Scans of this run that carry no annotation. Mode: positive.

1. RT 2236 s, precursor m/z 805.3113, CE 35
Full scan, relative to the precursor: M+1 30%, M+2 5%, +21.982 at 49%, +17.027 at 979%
m/e Intensity
787.3005 100
609.2946 93
795.6422 84
727.5571 65
673.2995 58
403.2443 57
790.6318 45
546.5854 43
460.4087 41
643.0156 40
419.9952 39
490.1039 36
675.7452 35
642.3345 34

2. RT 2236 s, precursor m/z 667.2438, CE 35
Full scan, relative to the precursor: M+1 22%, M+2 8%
m/e Intensity
649.4052 100
648.6228 77
632.1269 66
622.9610 48
626.2070 28
463.5332 25
464.2638 23
538.1486 22
509.1492 21
501.0222 19
236.7815 19
654.2066 18
579.5731 17
371.2979 15

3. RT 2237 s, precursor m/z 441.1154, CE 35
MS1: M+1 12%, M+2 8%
m/e Intensity
309.1508 100
423.2986 13
405.1643 10
396.2977 10
326.6537 6
422.3494 4
200.9757 4
279.1440 4
397.3759 4
409.2055 3
319.2203 3
368.2485 3
395.6605 3
289.1523 3

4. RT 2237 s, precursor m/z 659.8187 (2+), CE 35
m/e Intensity
458.3803 100
861.4254 62
831.5933 38
509.0359 30
573.4893 24
564.5942 20
559.1010 19
862.5699 16
702.5806 15
459.4612 14
359.3384 8
615.5510 7
617.3030 6
688.4265 6

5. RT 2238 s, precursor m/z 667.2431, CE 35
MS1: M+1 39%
m/e Intensity
649.2086 100
463.4747 82
600.2774 58
580.7394 50
579.6672 38
553.1524 34
401.3406 33
450.4449 30
308.2010 29
534.3173 28
645.0728 26
614.5450 25
658.2580 25
439.0211 23

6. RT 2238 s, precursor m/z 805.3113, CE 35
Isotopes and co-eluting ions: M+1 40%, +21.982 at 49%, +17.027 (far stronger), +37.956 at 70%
m/e Intensity
768.3639 100
363.3599 63
630.2247 56
273.1036 49
760.7204 49
681.3193 45
685.0504 42
672.5422 42
459.1083 40
387.0312 39
324.9659 39
636.0635 39
545.2197 37
755.5034 36

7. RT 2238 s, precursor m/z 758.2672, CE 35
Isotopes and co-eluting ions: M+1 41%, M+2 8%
m/e Intensity
288.1578 100
287.0719 92
740.5404 22
244.2674 20
731.3648 20
596.4010 14
741.4603 11
503.2107 8
628.7738 7
309.1015 7
225.2647 6
578.4120 5
560.2894 5
626.2045 4

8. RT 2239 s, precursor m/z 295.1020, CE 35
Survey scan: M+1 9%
m/e Intensity
258.8691 100
277.1017 97
114.9829 86
145.0728 61
196.1524 46
241.0492 45
249.1332 42
276.1467 41
133.0093 40
97.0170 39
149.0408 22
175.0655 19
169.0156 15
267.1426 13

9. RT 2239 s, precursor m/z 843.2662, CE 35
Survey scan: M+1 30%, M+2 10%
m/e Intensity
811.2283 100
794.2247 75
718.2725 47
803.7772 46
735.7963 36
505.2196 28
645.6905 24
824.4224 21
681.2598 20
652.2740 20
825.4326 19
807.5141 18
435.2242 16
799.5578 16

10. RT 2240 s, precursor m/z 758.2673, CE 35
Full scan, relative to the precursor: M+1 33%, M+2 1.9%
m/e Intensity
287.2054 100
288.2185 37
740.4284 13
723.3175 11
596.2891 11
638.4150 10
636.8198 7
748.8495 6
244.2067 6
459.5547 5
669.4016 5
587.4969 4
683.1992 4
515.3213 4

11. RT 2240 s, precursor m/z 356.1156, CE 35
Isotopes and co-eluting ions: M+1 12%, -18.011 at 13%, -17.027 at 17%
m/e Intensity
338.1084 100
320.2131 25
163.0065 11
203.0458 10
163.9240 9
221.2456 4
297.1205 4
249.1008 3
184.8928 3
284.1396 3
346.4250 2
313.2962 2
338.9879 2

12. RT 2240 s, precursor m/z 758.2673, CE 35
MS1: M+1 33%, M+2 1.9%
m/e Intensity
287.0761 100
288.1951 89
697.9371 58
663.9680 41
594.5524 39
289.0699 39
492.1951 38
264.2894 26
597.4371 25
278.2156 24
486.3723 24
442.3082 21
606.3405 18
557.7462 18

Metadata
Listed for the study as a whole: Petroselinum crispum, blank sample
Acquired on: LTQ-FT (Thermo Fisher Scientific)
Run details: treatment: cultivation shelf grown; cultivar: Paramount; organism: Petroselinum crispum
Data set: LC-MS analysis of parsley
